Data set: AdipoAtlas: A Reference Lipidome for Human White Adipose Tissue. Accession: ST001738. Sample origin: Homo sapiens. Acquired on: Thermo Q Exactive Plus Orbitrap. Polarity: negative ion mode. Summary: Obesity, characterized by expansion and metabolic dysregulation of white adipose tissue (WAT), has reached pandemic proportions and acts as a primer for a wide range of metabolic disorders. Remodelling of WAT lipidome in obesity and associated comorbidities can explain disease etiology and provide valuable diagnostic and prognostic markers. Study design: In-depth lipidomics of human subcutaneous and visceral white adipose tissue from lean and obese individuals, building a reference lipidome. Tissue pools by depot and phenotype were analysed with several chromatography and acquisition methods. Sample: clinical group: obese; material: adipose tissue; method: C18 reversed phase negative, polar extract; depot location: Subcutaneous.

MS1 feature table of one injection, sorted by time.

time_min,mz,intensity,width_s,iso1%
15.18,577.332,4.9e4,10,-
15.23,138.860,1.4e5,496,-
15.23,505.371,3.5e4,8,-
15.24,160.976,1.1e5,27,-
15.26,650.868,1.2e5,62,-
15.26,376.903,5.9e4,61,-
15.26,452.862,5.8e4,59,-
15.26,566.903,4.8e4,61,-
15.27,419.353,1.2e5,10,33
15.27,604.872,4.6e4,59,-
15.27,101.934,4.3e4,29,-
15.27,284.924,4.0e4,53,-
15.27,712.838,3.6e4,27,-
15.28,520.910,3.3e5,67,-
15.28,588.898,1.8e5,67,-
15.28,775.532,9.6e4,19,28
15.28,721.550,8.0e4,13,41
15.28,578.869,7.2e4,56,-
15.28,363.942,5.5e4,16,23
15.28,216.937,5.3e4,23,-
15.28,646.856,4.2e4,35,-
15.28,469.913,3.9e4,27,-
15.28,786.843,3.4e4,31,-
15.29,504.864,9.8e4,51,-
15.29,718.855,6.0e4,32,-
15.29,598.854,5.2e4,32,-
15.29,230.766,5.0e4,21,-
15.29,438.874,3.7e4,29,-
15.29,560.886,4.5e4,39,-
15.29,842.516,4.4e4,15,-
15.29,506.861,3.3e4,45,-
15.30,774.529,2.2e5,20,-
15.30,536.884,6.1e4,59,-
15.30,197.963,5.7e4,23,-
15.30,444.891,5.0e4,56,-
15.30,515.897,4.3e4,26,40
15.30,234.761,4.1e4,20,-
15.30,640.839,3.9e4,32,-
15.30,580.866,3.3e4,6,-
15.31,582.881,2.4e5,64,-
15.31,146.966,8.2e4,59,-
15.31,594.854,3.6e4,34,-
15.32,510.881,1.1e5,60,-
15.32,458.879,6.9e4,64,-
15.32,296.890,5.5e4,60,-
15.32,512.878,3.5e4,54,-
15.32,724.872,3.5e4,30,-
15.34,232.764,5.5e4,24,-
15.41,707.487,5.8e4,16,-
15.41,598.505,3.7e4,10,-
15.42,800.545,2.9e5,21,-
15.45,160.976,9.1e4,3,-
15.47,802.539,7.1e4,15,-
15.48,733.550,9.5e5,15,45
15.49,801.536,1.6e5,11,-
15.49,673.526,3.4e4,7,38
15.50,870.527,4.4e4,16,28
15.51,797.534,4.3e4,11,-
15.53,160.976,9.7e4,4,-
15.53,869.523,8.9e4,15,-
15.53,937.511,6.1e4,12,-
15.54,850.560,1.8e5,23,51
15.57,1173.760,1.8e5,9,80
15.60,216.937,4.8e4,6,-
15.61,828.563,6.4e4,13,36
15.61,1271.747,3.4e4,11,62
15.66,313.078,3.7e4,11,-
15.66,539.487,3.6e4,10,-
15.68,824.545,5.4e5,13,46
15.68,538.484,1.0e5,10,-
15.68,892.532,9.4e4,12,52
15.68,780.518,5.7e4,14,52
15.68,960.519,5.2e4,13,-
15.69,239.060,3.3e4,10,-
15.70,160.976,1.0e5,7,-
15.75,167.837,4.1e4,12,-
15.76,826.561,2.1e5,20,50
15.76,1175.776,1.9e5,8,82
15.77,762.529,5.3e4,18,60
15.77,894.548,4.6e4,15,63
15.79,759.566,4.6e4,13,-
15.80,763.560,5.8e4,13,54
15.80,216.937,4.7e4,19,-
15.81,808.550,9.6e4,14,-
15.81,520.849,4.9e4,63,-
15.82,792.518,3.8e4,10,-
15.82,610.273,3.6e4,6,-
15.82,521.913,3.3e4,53,39
15.83,178.978,3.6e5,63,-
15.84,310.931,7.5e5,32,-
15.84,453.926,4.6e4,67,-
15.85,136.863,7.7e5,578,-
15.85,221.025,6.8e4,57,-
15.85,402.885,5.9e4,68,-
15.86,809.553,4.7e4,14,-
15.86,591.348,4.9e4,11,-
15.86,526.866,4.8e4,25,-
15.87,404.882,4.0e4,29,-
15.88,520.389,7.3e4,8,19
15.88,868.532,6.2e4,20,-
15.88,204.017,6.0e4,10,-
15.89,205.014,8.6e4,11,-
15.89,105.017,7.5e4,34,-
15.89,518.390,5.9e4,9,-
15.89,812.545,5.2e4,12,-
15.89,104.021,3.8e4,23,-
15.89,936.519,3.3e4,19,-
15.91,519.386,2.3e5,9,-
15.91,801.549,1.3e5,22,29
15.91,587.509,5.0e4,13,-
15.91,115.021,3.9e4,49,-
15.91,1070.674,3.7e4,10,-
15.92,100.905,2.2e5,480,-
15.93,204.124,5.6e4,22,-
15.94,1068.668,1.4e5,10,-
15.94,586.505,1.2e5,13,-
15.94,263.877,6.2e4,112,-
15.96,576.476,3.4e4,11,-
15.97,1069.671,8.4e4,10,-
15.97,1136.656,4.1e4,11,-
15.98,810.541,3.7e4,7,-
15.99,1012.495,6.0e4,10,50
15.99,945.512,5.2e4,12,31
15.99,100.904,1.5e5,464,-
16.02,876.521,1.6e5,10,-
16.02,798.505,3.9e4,11,51
16.03,165.979,1.2e5,23,-
16.03,944.508,1.0e5,10,-
16.03,622.466,5.1e4,8,47
16.03,870.504,3.5e4,10,45
16.04,938.492,3.3e4,11,52
16.05,158.975,8.5e5,22,-
16.05,116.921,8.2e4,32,-
16.05,544.450,5.8e5,5,34
16.05,159.975,1.1e5,34,-
16.05,156.981,4.8e4,32,-
16.05,178.865,3.5e4,6,-
16.05,170.833,3.4e4,18,-
16.06,180.973,6.9e5,62,-
16.06,115.921,6.2e5,34,-
16.06,175.959,1.3e5,798,-
16.06,136.872,8.5e4,5,-
16.06,190.890,4.1e4,4,-
16.06,591.329,3.7e4,4,-
16.07,226.966,1.1e6,7,4
16.07,134.866,1.1e6,7,-
16.07,808.533,4.9e5,10,35
16.07,139.007,3.6e5,22,6
16.07,294.953,3.5e5,192,-
16.07,571.469,3.4e5,8,32
16.07,739.540,2.9e5,10,-
16.07,788.544,1.8e5,5,31
16.07,249.978,1.3e5,25,-
16.07,178.949,8.9e4,79,-
16.07,663.536,7.8e4,6,-
16.07,841.520,7.5e4,12,55
16.07,333.898,7.1e4,7,-
16.07,265.148,6.7e4,11,-
16.07,101.934,6.2e4,30,-
16.07,188.894,5.1e4,6,-
16.07,789.489,5.1e4,4,-
16.07,146.901,4.8e4,9,-
16.07,531.237,4.7e4,6,-
16.07,124.991,4.5e4,7,-
16.07,325.184,4.4e4,9,-
16.07,803.542,4.2e4,11,-
16.07,309.174,4.0e4,7,-
16.07,445.368,3.8e4,6,-
16.07,785.553,3.5e4,6,-
16.07,879.572,3.4e4,6,-
16.08,100.933,4.3e5,21,-
16.08,159.979,2.2e5,9,15
16.08,146.961,2.0e5,894,-
16.08,227.967,1.2e5,7,21
16.08,110.934,1.2e5,391,-
16.08,130.983,1.1e5,10,-
16.08,144.904,6.0e4,10,-
16.08,190.928,5.7e4,10,-
16.08,528.463,5.5e4,3,-
16.08,853.580,3.6e4,6,-
16.08,266.910,3.5e4,6,-
16.09,157.012,1.6e5,67,-
16.09,198.922,7.4e4,9,-
16.09,156.929,4.8e4,11,-
16.10,154.933,8.4e4,11,-
16.10,209.095,4.1e4,16,-
16.12,178.978,2.3e5,4,-
16.12,788.523,2.1e5,11,45
16.12,572.463,1.6e5,11,46
16.12,598.488,8.3e4,11,27
16.12,802.538,7.6e4,11,-
16.12,146.938,7.3e4,9,-
16.12,152.925,7.2e4,75,-
16.12,189.008,7.0e4,48,-
16.12,784.550,6.1e4,9,-
16.12,749.525,5.1e4,10,-
16.12,756.518,4.6e4,11,-
16.12,837.547,4.3e4,11,30
16.12,200.919,4.2e4,10,-
16.12,137.028,3.8e4,10,-
16.12,387.114,3.5e4,10,-
16.13,570.466,4.8e5,11,-
16.13,747.520,4.5e5,10,-
16.13,100.933,3.9e5,2,-
16.13,693.471,3.6e4,12,-
16.13,974.603,3.4e4,10,72
16.14,723.509,4.1e4,11,-
16.15,836.544,9.6e4,11,-
16.15,172.023,4.2e4,8,-
16.16,748.523,1.8e5,10,-
16.16,116.004,4.0e4,10,-
16.16,887.671,3.6e4,10,-
16.17,110.943,6.6e4,11,-
16.17,163.005,4.3e4,8,-
16.17,146.923,3.7e4,18,-
16.18,108.935,2.6e5,72,-
16.18,110.934,1.2e5,5,-
16.18,128.035,1.0e5,15,-
16.18,112.940,3.6e4,12,-
16.18,100.933,3.9e5,5,-
16.18,721.502,3.9e5,12,46
16.18,547.322,1.3e5,16,37
16.18,806.534,8.8e4,11,60
16.18,814.539,6.4e4,13,-
16.18,876.575,6.1e4,17,46
16.18,597.304,4.4e4,13,-
16.19,906.616,4.3e5,8,46
16.19,597.485,2.3e5,11,-
16.19,451.291,1.4e5,18,-
16.19,534.487,1.0e5,9,39
16.19,514.275,9.2e4,16,36
16.19,799.527,8.2e4,16,-
16.19,782.534,7.9e4,14,47
16.19,777.527,7.2e4,16,-
16.19,720.497,6.1e4,14,-
16.19,662.476,4.5e4,11,43
16.20,687.541,3.4e5,12,52
16.20,786.528,8.6e4,9,61
16.20,606.491,4.9e4,9,57
16.20,154.923,4.2e4,17,-
16.20,860.609,3.5e4,7,-
16.21,850.560,5.6e5,12,57
16.21,737.537,4.1e5,15,49
16.21,760.558,2.4e5,11,46
16.21,808.550,2.0e5,16,-
16.21,788.553,1.9e5,10,49
16.21,751.562,9.4e4,8,53
16.21,584.489,6.9e4,10,55
16.21,707.487,5.6e4,10,-
16.21,918.547,4.7e4,17,65
16.21,746.542,4.5e4,13,-
16.21,186.894,3.8e4,12,-
16.21,799.549,3.8e4,12,-
16.21,383.353,3.4e4,14,-
16.22,531.349,3.5e5,10,31
16.22,1450.132,2.0e5,11,92
16.22,117.000,1.5e5,12,-
16.22,751.511,1.2e5,9,-
16.22,648.482,8.4e4,11,46
16.22,530.353,8.0e4,11,-
16.22,764.555,7.4e4,17,48
16.22,812.544,5.8e4,8,50
16.22,254.990,4.4e4,16,-
16.23,139.007,2.8e5,5,-
16.23,475.360,6.3e4,2,-
16.23,545.346,4.4e4,11,-
16.24,143.035,3.6e4,40,-
16.25,206.972,2.7e5,5,-
16.26,100.933,3.3e5,5,-
16.27,100.905,2.1e5,9,-
16.27,776.523,1.3e5,17,-
16.27,877.523,9.2e4,16,-
16.27,298.980,3.4e4,18,-
16.27,147.066,3.3e4,22,-
16.28,790.539,7.2e5,8,51
16.28,750.507,2.5e5,9,-
16.28,818.534,1.4e5,7,61
16.28,809.553,1.1e5,16,-
16.28,1452.138,8.3e4,12,-
16.28,747.600,5.5e4,4,-
16.28,747.530,5.1e4,13,51
16.28,606.510,4.8e4,8,44
16.28,714.508,3.4e4,9,70
16.29,134.865,9.1e5,17,-
16.29,659.513,5.9e4,12,51
16.30,519.366,4.2e4,10,-
16.31,831.527,4.2e4,16,-
16.31,102.902,9.6e4,458,-
16.32,226.966,1.6e5,7,-
16.33,945.510,4.8e4,11,43
16.34,834.565,5.5e4,25,52
16.37,782.637,1.1e6,15,46
16.37,158.978,4.2e5,6,-
16.37,883.540,2.8e5,11,46
16.37,951.527,8.2e4,10,46
16.37,805.524,5.9e4,12,-
16.37,878.527,4.1e4,17,-
16.37,850.625,1.3e5,13,57
16.37,832.511,6.0e4,11,-
16.37,781.631,5.4e4,16,-
16.37,918.612,4.1e4,7,-
16.37,384.935,3.5e4,10,-
16.40,100.905,1.8e5,7,-
16.40,226.966,1.4e5,5,-
16.40,256.955,4.6e4,20,-
16.40,102.957,3.4e4,14,-
16.41,750.529,7.7e5,12,-
16.41,861.547,4.4e4,22,53
16.41,763.511,3.7e4,10,-
16.42,818.516,8.6e4,10,46
16.44,206.972,3.1e5,15,-
16.45,751.532,3.4e5,12,25
16.45,980.506,3.3e4,8,-
16.46,178.978,2.5e5,29,-
16.46,912.519,9.2e4,15,47
16.46,762.507,7.5e4,12,-
16.47,773.581,6.5e5,13,-
16.47,720.497,2.3e5,11,-
16.47,746.513,8.6e4,12,-
16.47,841.568,6.4e4,13,47
16.48,766.515,3.5e4,15,65
16.50,844.531,3.3e5,15,46
16.50,774.585,3.0e5,12,26
16.50,721.501,1.4e5,12,-
16.50,556.494,6.8e4,10,-
16.50,836.581,4.9e4,13,50
16.51,716.521,3.7e4,6,-
16.54,134.865,6.1e5,24,-
16.54,779.554,8.1e4,14,-
16.56,810.566,8.0e4,13,49
16.56,226.966,7.9e4,4,-
16.56,784.549,5.4e4,16,-
16.56,579.510,3.3e4,10,-
16.56,886.553,5.1e5,10,31
16.56,744.563,3.0e5,10,45
16.56,100.905,1.4e5,3,-
16.56,956.518,5.6e4,13,55
16.56,767.541,4.3e4,6,-
16.56,954.540,3.6e4,9,-
16.57,115.920,1.0e5,4,-
16.59,885.549,9.6e5,10,-
16.59,894.547,6.3e5,12,56
16.59,829.569,2.0e5,10,20
16.59,962.535,1.7e5,12,56
16.59,920.563,1.3e5,12,-
16.59,953.536,6.2e4,9,-
16.59,1030.522,4.6e4,12,-
16.59,826.601,4.6e4,8,-
16.59,817.535,4.3e4,11,-
16.59,843.550,3.3e4,7,-
16.60,132.868,9.3e5,2,-
16.60,988.550,4.0e4,9,-
16.60,884.518,3.8e4,12,31
16.63,226.966,8.7e4,8,-
16.63,794.534,4.0e5,9,-
16.63,115.920,1.1e5,6,-
16.63,921.566,7.3e4,10,30
16.63,816.531,7.0e4,11,-
16.63,740.524,5.6e4,10,-
16.63,796.539,5.4e4,8,-
16.63,766.538,5.0e4,5,-
16.64,132.868,9.0e5,4,-
16.64,1024.505,3.3e4,13,-
16.65,100.905,1.3e5,7,-
16.65,893.587,3.8e4,12,65
16.66,795.537,2.0e5,10,-
16.66,747.518,1.5e5,11,42
16.66,688.492,6.4e4,9,35
16.66,461.363,4.0e4,10,48
16.67,178.978,2.0e5,8,-
16.67,820.550,1.8e5,12,47
16.67,617.511,1.1e5,10,29
16.67,761.581,6.8e4,12,49
16.67,855.585,4.6e4,10,-
16.68,590.492,3.7e5,10,39
16.68,644.547,7.7e4,11,42
16.68,580.511,5.6e4,10,51
16.69,554.514,2.6e5,12,45
16.69,668.508,2.0e5,11,-
16.69,878.591,5.5e4,19,-
16.71,603.530,1.2e5,11,-
16.72,669.511,7.8e4,11,-
16.73,115.920,7.0e4,2,-
16.74,239.059,6.2e4,10,-
16.75,165.041,5.7e4,9,-
16.75,600.501,4.1e4,8,49
16.75,738.508,3.7e5,11,44
16.75,568.494,2.6e5,12,-
16.75,121.029,8.3e4,6,-
16.75,600.495,5.8e4,11,35
16.75,313.078,5.4e4,9,-
16.75,879.594,3.5e4,20,33
16.76,792.531,1.0e5,19,43
16.78,100.904,1.3e5,46,-
16.78,742.537,5.8e4,8,-
16.79,569.498,1.0e5,10,19
16.81,115.920,8.3e4,5,-
16.81,806.573,4.2e4,13,-
16.84,834.565,2.0e5,15,61
16.84,802.599,5.9e4,10,-
